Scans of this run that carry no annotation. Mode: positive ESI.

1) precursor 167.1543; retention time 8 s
m/z | RA
:-: | :-:
84.960 | 1000
102.970 | 141
120.981 | 49
125.986 | 44
143.997 | 52
167.154 | 210

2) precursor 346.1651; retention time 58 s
m/z | RA
:-: | :-:
80.948 | 61
83.999 | 34
101.060 | 82
145.114 | 38
186.092 | 90
211.146 | 40
246.112 | 117
247.116 | 55
285.136 | 167
289.939 | 43
346.165 | 1000

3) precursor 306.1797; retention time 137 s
m/z | RA
:-: | :-:
90.977 | 89
101.060 | 40
107.060 | 43
144.102 | 43
189.102 | 74
207.113 | 1000
208.116 | 83
306.181 | 371

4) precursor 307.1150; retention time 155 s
m/z | RA
:-: | :-:
60.954 | 25
70.065 | 37
73.990 | 27
74.060 | 34
86.097 | 59
90.977 | 54
91.888 | 62
96.044 | 29
113.135 | 27
115.151 | 31
126.128 | 87
142.059 | 35
164.070 | 31
190.854 | 28
193.885 | 35
198.912 | 31
207.154 | 54
234.764 | 30
307.115 | 1000

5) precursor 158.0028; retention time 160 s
m/z | RA
:-: | :-:
55.935 | 326
72.081 | 46
72.937 | 117
78.997 | 201
88.968 | 95
89.940 | 44
90.948 | 115
90.977 | 128
97.008 | 376
98.096 | 66
106.992 | 893
107.950 | 107
111.968 | 41
113.964 | 504
125.003 | 1000
125.961 | 58
128.951 | 504
131.974 | 154
135.946 | 256
146.961 | 169
153.956 | 72
158.003 | 43

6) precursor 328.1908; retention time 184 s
m/z | RA
:-: | :-:
57.924 | 25
69.055 | 26
81.027 | 32
91.889 | 56
109.101 | 69
123.081 | 32
147.044 | 36
183.063 | 72
189.154 | 31
201.142 | 32
255.120 | 39
281.201 | 31
284.164 | 50
308.953 | 40
328.190 | 1000

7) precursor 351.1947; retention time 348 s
m/z | RA
:-: | :-:
57.070 | 139
69.070 | 89
71.086 | 126
80.948 | 176
85.101 | 85
89.060 | 103
90.977 | 176
91.887 | 146
95.086 | 83
101.060 | 85
107.086 | 56
109.919 | 66
125.987 | 62
130.834 | 65
133.086 | 73
142.102 | 59
195.123 | 86
221.226 | 60
227.201 | 90
248.147 | 71
335.258 | 104
351.194 | 1000

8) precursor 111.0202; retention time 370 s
m/z | RA
:-: | :-:
77.999 | 86
87.004 | 549
88.004 | 1000
89.002 | 424
96.009 | 63
97.009 | 437
98.007 | 199

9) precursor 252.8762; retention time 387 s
m/z | RA
:-: | :-:
60.045 | 45
69.070 | 48
97.101 | 40
184.889 | 1000
185.889 | 94
212.238 | 60

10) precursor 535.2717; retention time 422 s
m/z | RA
:-: | :-:
59.050 | 67
61.980 | 59
69.070 | 85
71.086 | 108
87.965 | 61
89.060 | 115
91.860 | 73
95.085 | 66
97.065 | 103
103.138 | 62
106.849 | 63
109.065 | 92
124.907 | 62
144.186 | 62
185.927 | 72
203.910 | 74
301.211 | 82
359.903 | 71
437.269 | 85
507.276 | 108
508.279 | 96
535.271 | 1000

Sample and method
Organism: Homo sapiens
Instrument: Q Exactive
Method: positive mode, Q Exactive
Material: stool
Clinical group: schizophrenia
Project: Schizophrenia and aging study
